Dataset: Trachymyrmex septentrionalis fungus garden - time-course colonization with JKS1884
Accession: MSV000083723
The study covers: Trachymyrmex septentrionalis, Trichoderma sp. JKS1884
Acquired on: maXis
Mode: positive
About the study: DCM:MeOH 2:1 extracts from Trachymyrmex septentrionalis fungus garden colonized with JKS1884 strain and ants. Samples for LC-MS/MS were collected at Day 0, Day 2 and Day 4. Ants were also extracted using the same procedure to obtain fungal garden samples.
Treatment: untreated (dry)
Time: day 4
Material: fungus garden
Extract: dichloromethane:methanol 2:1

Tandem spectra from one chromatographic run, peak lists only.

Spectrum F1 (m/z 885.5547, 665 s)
strong (>30%): 885.5546
medium (5-30%): 575.2678 825.5410 826.5582 283.0188
weak (<5%): 827.5289 604.5425 576.3081 367.1158 291.2584 317.2418 312.1718 221.0742 412.1920 373.2749 466.3432 208.0885 317.1924

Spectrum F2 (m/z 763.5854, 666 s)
strong (>30%): 451.3547 335.2138 452.3545 675.4839 247.1281
medium (5-30%): 676.5010 164.0132 411.3622 184.0722 317.2818 763.5818 157.0994 191.0700 537.3749 201.1621 745.5632 523.3867 299.2752 393.3505 317.2027 131.0842 149.1382

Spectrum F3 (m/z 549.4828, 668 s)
strong (>30%): 549.4849
medium (5-30%): 296.3295 267.2657 534.5906 338.3759
weak (<5%): 298.3116 285.3396 356.3977 297.3409 270.3116 109.1031 268.2871 153.0593 237.1154 300.3268 547.4677 506.5328 547.5217 340.4028 547.2962 284.3276 97.1018

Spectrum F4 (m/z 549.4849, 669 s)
strong (>30%): 549.4841
medium (5-30%): 267.2669 296.3291 284.3262 356.3822 300.3253 298.3422 534.5842
weak (<5%): 242.2852 282.3130 270.3157 297.3264 338.3866 268.2920 295.3219 240.2718 285.3284 310.3490 165.0726 263.1672 390.2186 202.0798

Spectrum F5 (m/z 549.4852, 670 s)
strong (>30%): 549.4844
medium (5-30%): 296.3302 267.2668 284.3348 534.6011 268.2709 240.2729
weak (<5%): 165.1634 270.3156 298.3376 298.3078 123.0474 191.0306 135.0466 301.3258 349.1875 356.3464 242.2855 326.3731 356.3811 135.1156 547.4872

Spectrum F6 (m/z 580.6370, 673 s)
strong (>30%): 580.6367 578.6187
medium (5-30%): 300.3256 296.3261 562.6271 324.3603 301.3229 268.3040 563.6350 282.2733 265.1036 302.3287 254.2822 267.0646 533.4623 109.1079 354.4017 317.2148 325.3748 267.2652 356.3830 279.2321

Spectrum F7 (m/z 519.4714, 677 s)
strong (>30%): 519.4728 270.3172
medium (5-30%): 284.3405 292.3098 135.0817 135.1214 516.4416 265.1017 361.2034 95.0866 517.3853 197.1539 338.3727 417.2151

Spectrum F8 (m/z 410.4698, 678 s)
strong (>30%): 410.4707
medium (5-30%): 254.2902 317.2473 300.3173 357.3875 352.3984 196.0971 338.3804 326.3847 356.3536 356.3797 284.3348 325.3632 190.0200 279.1256 336.3147 394.4403 187.1485 342.3856

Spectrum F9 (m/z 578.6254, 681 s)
strong (>30%): 578.6312
medium (5-30%): 300.3271 296.3316 326.3715 268.3069 576.6487 270.3131 324.3661 267.2666 562.6308 338.3754 310.3100 112.1245 327.3479 264.2019 312.3715 328.3653 295.3036 532.4700
weak (<5%): 338.3421 293.1805 271.3150

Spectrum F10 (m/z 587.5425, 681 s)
strong (>30%): 587.5466
weak (<5%): 585.4935 340.3833 558.0386 473.4162 297.3540 310.2972 287.9489 311.2953 187.1458 117.0708 412.3129 191.1081 281.1341

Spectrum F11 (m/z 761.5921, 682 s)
strong (>30%): 761.5904 184.0751
medium (5-30%): 211.0943 207.1050 551.4891 505.3564 337.2437 239.2402 573.4908 212.0997 723.4867 625.5228 621.4945 506.3644
weak (<5%): 491.2690 123.0393 151.1523 261.1104 395.3542 681.9631 711.5474 221.1144

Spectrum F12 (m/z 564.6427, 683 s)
strong (>30%): 564.6422
medium (5-30%): 310.3100 282.2782
weak (<5%): 281.2946 299.3053 283.2826 311.3109 309.3238 327.3370 562.6292 328.3414 284.3320 340.3951 312.3570 256.3004 548.5731

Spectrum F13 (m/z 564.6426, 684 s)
strong (>30%): 564.6424
medium (5-30%): 282.2786 310.3093 299.3047 311.3114
weak (<5%): 281.2932 327.3328 283.2827 309.3232 300.3118 562.6293 284.3301 328.3464

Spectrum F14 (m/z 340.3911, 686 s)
strong (>30%): 340.3921
medium (5-30%): 178.9881 141.0023 123.0341 338.3876
weak (<5%): 294.2784

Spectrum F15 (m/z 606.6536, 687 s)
strong (>30%): 606.6561
medium (5-30%): 310.3055 267.2653 352.3960 282.2781 296.3302 604.6382
weak (<5%): 323.3259 299.3033 282.3188 135.9770 327.3333 268.2959 284.3319 298.3143 221.1125 324.3319 325.3352 354.3657 109.1056 120.0574 281.2915

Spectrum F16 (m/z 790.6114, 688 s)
strong (>30%): 722.6248 723.6312
medium (5-30%): 420.2680 724.6434 421.2718 184.0729 124.0886
weak (<5%): 120.9825 788.5046 722.7150 725.5749 176.0331 722.5232 125.0932 723.5623

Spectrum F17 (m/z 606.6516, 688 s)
strong (>30%): 606.6546
medium (5-30%): 323.3327 267.2635 282.3148 310.3162 604.6509
weak (<5%): 590.6573 352.3914 296.3420 299.3001 284.3300 591.6743 590.6954 300.3263 282.2753 327.3368 603.4323 340.3880 592.6279 353.3871 604.5978 109.1089

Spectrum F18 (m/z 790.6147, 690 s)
strong (>30%): 722.6265 723.6289
medium (5-30%): 420.2692 724.6434 421.2700
weak (<5%): 788.5017 235.0881 725.5746 146.0225

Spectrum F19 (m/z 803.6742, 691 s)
strong (>30%): 803.6757
weak (<5%): 722.6350 235.1273 518.3206 165.0939 343.1643 147.0496 184.0672 421.2086 308.0494 401.2816 148.9725 192.0443 798.7833 801.6656

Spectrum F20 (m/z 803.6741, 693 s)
strong (>30%): 803.6717
weak (<5%): 801.5451 282.0500 211.0915 215.1441 474.3065 246.1570 348.1818 288.1155 760.9932 350.2375 164.0812 716.5350 253.0177 491.3643 207.0959 336.2482 409.4673 307.1807 196.0611 671.5025 304.0533

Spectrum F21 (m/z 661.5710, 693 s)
strong (>30%): 661.5734
weak (<5%): 497.2645 491.2562 495.2701 153.1028 309.3003 213.0600 542.1146 658.5558 192.1337 149.0521 195.0687 342.3428 659.5114 438.4355 196.0998

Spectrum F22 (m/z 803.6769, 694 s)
strong (>30%): 803.6761
weak (<5%): 800.6210 623.5050 146.9827 231.1673 179.0637 121.1049 145.0269 206.0432 403.2701 190.0325 263.0880 543.3830

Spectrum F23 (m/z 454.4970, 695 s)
strong (>30%): 452.5169
medium (5-30%): 300.3222 284.3297 254.2814 282.3111 255.2876 301.3263 200.2348 338.3775
weak (<5%): 454.4959 451.3154 187.0002 169.0464 452.4323 115.9635 338.3429 419.2257 187.0429 216.2329 299.1282 411.1048 315.1593

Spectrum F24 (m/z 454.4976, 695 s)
strong (>30%): 452.5203
medium (5-30%): 300.3261 282.3132 284.3258 285.3286 254.2833 400.4166 366.4052 123.0814
weak (<5%): 187.0355 284.2979 146.1557 310.3448 209.0820 316.1669 338.4041 191.0724 312.3635 216.0593 279.1449 339.3863

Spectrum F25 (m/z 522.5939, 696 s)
strong (>30%): 522.5950
medium (5-30%): 270.3142 520.5692 239.2323
weak (<5%): 328.3526 284.3360 506.5674 352.3930 310.3476 351.3232 296.3270 147.1229 487.2619 272.2962 251.0969 176.9861 255.2779 270.2765 268.2975 297.3278 355.4024 212.2382

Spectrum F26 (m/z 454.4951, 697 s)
strong (>30%): 452.5172 284.3284 300.3307
medium (5-30%): 285.3332 301.3299 366.4074 282.3149 310.3568 254.2812 214.2197 338.3747 198.2176 407.9489 452.1469 420.4051 200.2442 353.1943 356.3804 229.1225 300.2790
weak (<5%): 100.0798 264.1292

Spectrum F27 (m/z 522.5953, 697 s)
strong (>30%): 522.5941
medium (5-30%): 268.3018 520.5878 506.5546 270.3124 284.3337 296.3288
weak (<5%): 356.3825 300.3235 520.5414 271.3202 236.8237 500.9379 137.0975 142.0974 504.5558 269.3130 437.1915 284.3060 215.1280 328.3566 192.9982

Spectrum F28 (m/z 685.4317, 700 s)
strong (>30%): 685.4328
medium (5-30%): 436.0985 683.5575 265.1164 276.1346 638.9590 277.1391 595.3313 683.6396 115.9650 153.0253 320.2221 335.1815 525.3790 650.4995 105.0685

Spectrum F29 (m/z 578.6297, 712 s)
strong (>30%): 578.6247
medium (5-30%): 296.3277 300.3220 270.3135 576.6390 575.3926 342.3343 324.3563 338.3745 282.2755 301.3299 325.3672 282.3147 352.3947 284.3212 268.2958 283.3253
weak (<5%): 341.3888 377.2014 562.4440 317.1500 575.4478

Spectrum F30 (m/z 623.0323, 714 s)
strong (>30%): 300.3260 623.0370 540.0076 620.7021 301.3263 282.2740 477.9824 558.0134 413.9848 393.9722 475.9870 455.9746
medium (5-30%): 415.9805 301.2954 287.9398 370.3651 331.9622 494.0155 478.9792 541.0186 140.1484 621.4091

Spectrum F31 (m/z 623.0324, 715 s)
strong (>30%): 300.3242 540.0128 623.0357 477.9944 300.2889 620.7038 558.0230 301.3286
medium (5-30%): 475.9966 413.9804 455.9885 620.6627 540.9978 619.6830 373.9732 620.6019 393.9814 274.9363 282.3079 621.4148 415.9618 478.9782

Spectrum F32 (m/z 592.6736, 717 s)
strong (>30%): 592.6719
medium (5-30%): 590.6557
weak (<5%): 356.3885 340.3914 284.3289 284.2962 357.3950 272.3006 282.3218

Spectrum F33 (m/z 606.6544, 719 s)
strong (>30%): 606.6579
medium (5-30%): 604.6369 354.3715 95.0906 604.6949
weak (<5%): 323.3291 591.6775 352.3982 324.3260 603.4484 296.3299 284.3306 588.6357 590.6652 282.3135 297.3297 603.3770 298.3135 441.3236 97.1033 252.1262 141.1243

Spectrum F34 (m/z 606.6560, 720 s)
strong (>30%): 606.6536
medium (5-30%): 323.3320 267.2600 284.3239 590.6657
weak (<5%): 298.3061 340.3890 282.2833 603.5755 353.3906 225.1212 191.1075 604.6793 328.3670 209.1992 300.3237 181.0551 233.1496 299.3473 170.1282 283.2702 283.3226

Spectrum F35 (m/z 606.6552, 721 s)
strong (>30%): 606.6530
medium (5-30%): 323.3337 267.2653 352.3965 604.6472
weak (<5%): 328.3597 282.3208 326.3741 215.1782 340.3916 296.3359 590.6573 284.3378 95.0883 179.1253 349.2037 298.3065 293.1107 552.6105 282.2931 339.3773 350.3746

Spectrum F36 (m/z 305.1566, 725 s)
strong (>30%): 305.1580
medium (5-30%): 303.1424
weak (<5%): 149.0542 109.0789 246.2003 210.1790 116.9766 154.1281 228.0830

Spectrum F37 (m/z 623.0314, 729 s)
strong (>30%): 540.0030 623.0339 558.0147
medium (5-30%): 477.9908 393.9686 475.9926 413.9749 620.7035 455.9845 415.9742 351.9621 541.0126 300.3281 331.9572 290.9268 289.9523 621.4338 395.9644 353.9525 287.9420 373.9671 291.9376

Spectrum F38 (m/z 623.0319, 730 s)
strong (>30%): 623.0318 540.0060 477.9886 558.0161 393.9682
medium (5-30%): 475.9954 455.9882 415.9691 351.9590 413.9768 331.9532 289.9460 300.3284 541.0116 353.9529 621.4196 245.9343 269.9413 559.0220 247.9316 290.9223
weak (<5%): 204.9669

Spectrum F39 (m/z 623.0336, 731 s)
strong (>30%): 540.0059 623.0328 477.9877 558.0154
medium (5-30%): 393.9713 455.9886 475.9887 413.9729 415.9722 331.9534 541.0081 478.9858 351.9587 289.9457 269.9335 290.9264 457.9827 395.9660 274.9329
weak (<5%): 125.9930 353.9539 456.9858

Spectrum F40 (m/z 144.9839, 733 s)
strong (>30%): 121.9683 123.9650
medium (5-30%): 133.9661 103.9634 122.9708 131.9446

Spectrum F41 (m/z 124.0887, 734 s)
strong (>30%): 124.0893
medium (5-30%): 122.0957 107.0622 121.0899
weak (<5%): 122.1156

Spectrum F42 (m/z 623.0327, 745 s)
strong (>30%): 540.0058 623.0320 477.9896 558.0158
medium (5-30%): 475.9940 393.9694 455.9868 415.9720 413.9749 331.9540 541.0073 289.9435 351.9615 457.9840 559.0209
weak (<5%): 478.9864 373.9658 333.9473 311.9481 269.9360 353.9550 291.9401

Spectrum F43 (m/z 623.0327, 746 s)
strong (>30%): 540.0049 623.0325 477.9896 558.0162
medium (5-30%): 455.9862 393.9715 475.9948 413.9748 415.9717 541.0106 331.9515 351.9590 457.9843 289.9436 395.9682 353.9561
weak (<5%): 333.9467 559.0164 287.9465 373.9649 478.9851 269.9373

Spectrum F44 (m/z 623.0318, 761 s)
strong (>30%): 540.0059 623.0314 477.9890 558.0164
medium (5-30%): 393.9694 475.9922 455.9868 415.9719 413.9760 331.9530 541.0090 351.9596 289.9432 457.9839 353.9546
weak (<5%): 373.9635 559.0206 395.9665 478.9910 269.9370 287.9480 329.9575

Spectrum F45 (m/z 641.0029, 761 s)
strong (>30%): 602.0248
medium (5-30%): 622.0233 603.0461 544.8928 641.0053 408.2826 567.2369 601.9128 444.7934 518.0045 540.0211 487.6615 585.8619 210.9202 461.2820 532.7169 248.9075 584.5042 384.7869 629.0281 593.4615 464.7644

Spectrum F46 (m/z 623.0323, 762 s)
strong (>30%): 540.0056 623.0320 477.9889 558.0167
medium (5-30%): 475.9932 393.9697 455.9868 415.9715 413.9756 541.0088 331.9528 351.9590 289.9429 457.9839 287.9478
weak (<5%): 353.9554 478.9889 269.9367 290.9273 559.0217 333.9490 373.9633

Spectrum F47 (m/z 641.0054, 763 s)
strong (>30%): 602.0225
medium (5-30%): 603.0270 622.0629 538.0161 540.0159 582.0208 601.9630 622.0242 637.9822 250.9338 282.8817 495.7794 510.1133 446.7644 282.9062 541.9801 346.8810 517.9847 317.1495
weak (<5%): 536.1989 211.1366 542.7152

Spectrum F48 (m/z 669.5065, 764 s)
strong (>30%): 622.0288
medium (5-30%): 623.0342 540.0049 602.0264 624.0344
weak (<5%): 603.0350 476.0052 477.9866

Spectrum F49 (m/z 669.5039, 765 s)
strong (>30%): 622.0294
medium (5-30%): 623.0305 602.0248
weak (<5%): 540.0011 603.0329 648.9902 477.9763

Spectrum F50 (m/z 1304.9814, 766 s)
strong (>30%): 701.9622 622.0305 703.9660
medium (5-30%): 1304.9768 683.9686 702.9599 685.9646 704.9499 284.9212 851.9085
weak (<5%): 711.9545 895.5196 617.1635 624.0533 961.9670 725.8035 1030.4260 598.5006 867.7391 1147.1511 1161.8352 724.0178

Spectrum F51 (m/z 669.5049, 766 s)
strong (>30%): 622.0300
medium (5-30%): 602.0242 623.0331 540.0129 582.0165
weak (<5%): 624.0282

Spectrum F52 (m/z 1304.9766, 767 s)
strong (>30%): 701.9573 703.9583
medium (5-30%): 622.0294 1304.9912 702.9621 683.9465 704.9861 713.9623 623.0419 685.9234
weak (<5%): 644.0011 205.0709 681.4754 815.5219 295.9181 643.9367 912.6221 366.9109 226.9458 284.9181 892.1442 683.8713

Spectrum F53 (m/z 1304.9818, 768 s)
strong (>30%): 701.9608 703.9668 1304.9672
medium (5-30%): 622.0338 702.9744 704.9650 711.9557 683.9512 685.9651 684.9589 622.0878 701.8456 869.0716 903.1833 230.8952 605.9003 968.8073 248.9095
weak (<5%): 623.0479 794.1773

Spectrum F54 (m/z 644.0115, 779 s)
strong (>30%): 602.0236 644.0040
medium (5-30%): 603.0228 518.0103 540.0171 562.0244 582.0164 637.9795 622.0479 604.0256 373.9918 127.9873 597.9696 520.0491 641.0009 393.9738 455.9960 570.3091
weak (<5%): 287.9117 639.9971 631.5010 309.9551

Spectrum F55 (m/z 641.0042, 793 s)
strong (>30%): 602.0243
medium (5-30%): 603.0219 392.8660 511.0773 509.9469
weak (<5%): 582.0076 334.9113 317.9123 248.0072 268.9530 432.0135 638.9832 371.9689 471.1783 437.9484 622.0482

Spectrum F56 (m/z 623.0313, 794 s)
strong (>30%): 540.0060 623.0319 477.9883 558.0173
medium (5-30%): 475.9930 393.9696 455.9873 415.9710 413.9763 541.0086 331.9524 351.9601 457.9828 289.9422 353.9548
weak (<5%): 269.9361 290.9272 373.9631 291.9385 478.9876 395.9649 559.0203

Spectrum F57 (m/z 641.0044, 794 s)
strong (>30%): 602.0262
medium (5-30%): 603.0115 641.0100 582.0191 540.0263 566.6830 550.3916 497.3772 245.9449 601.8782 248.9501 538.0156 545.1670 455.9994

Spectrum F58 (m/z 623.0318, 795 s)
strong (>30%): 540.0057 623.0322 477.9884 558.0165
medium (5-30%): 393.9698 475.9930 455.9870 413.9757 415.9713 331.9527 541.0074 351.9595 289.9431 457.9825 290.9268
weak (<5%): 478.9874 269.9373 333.9493 353.9555 395.9664 329.9578 373.9647

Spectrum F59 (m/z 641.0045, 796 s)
strong (>30%): 602.0181
medium (5-30%): 603.0222 518.0074 582.0075 542.2161 331.9638 558.0128 257.9174 538.7941 323.8593 393.9669 575.9331

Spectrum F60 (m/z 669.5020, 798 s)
strong (>30%): 622.0270
medium (5-30%): 623.0341 602.0279 540.0020 475.9913 624.0252
weak (<5%): 351.9671 455.9863 659.9649 582.0325

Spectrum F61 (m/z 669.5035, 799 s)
strong (>30%): 622.0309
medium (5-30%): 623.0404 602.0289 621.9680
weak (<5%): 624.0405 540.0009

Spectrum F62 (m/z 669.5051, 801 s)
strong (>30%): 622.0295
medium (5-30%): 623.0388 602.0256 540.0042
weak (<5%): 603.0173 612.7521 624.0221 413.2515

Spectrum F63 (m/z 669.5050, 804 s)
strong (>30%): 622.0286 623.0297
medium (5-30%): 540.0074 602.0256 289.9509 351.9530 477.9848 203.0909 204.9764 316.9471
weak (<5%): 622.9801 414.9469 538.0142 541.0069 246.9228 621.9255 314.9977 243.9157 287.9464 553.8929 624.0653 299.9814
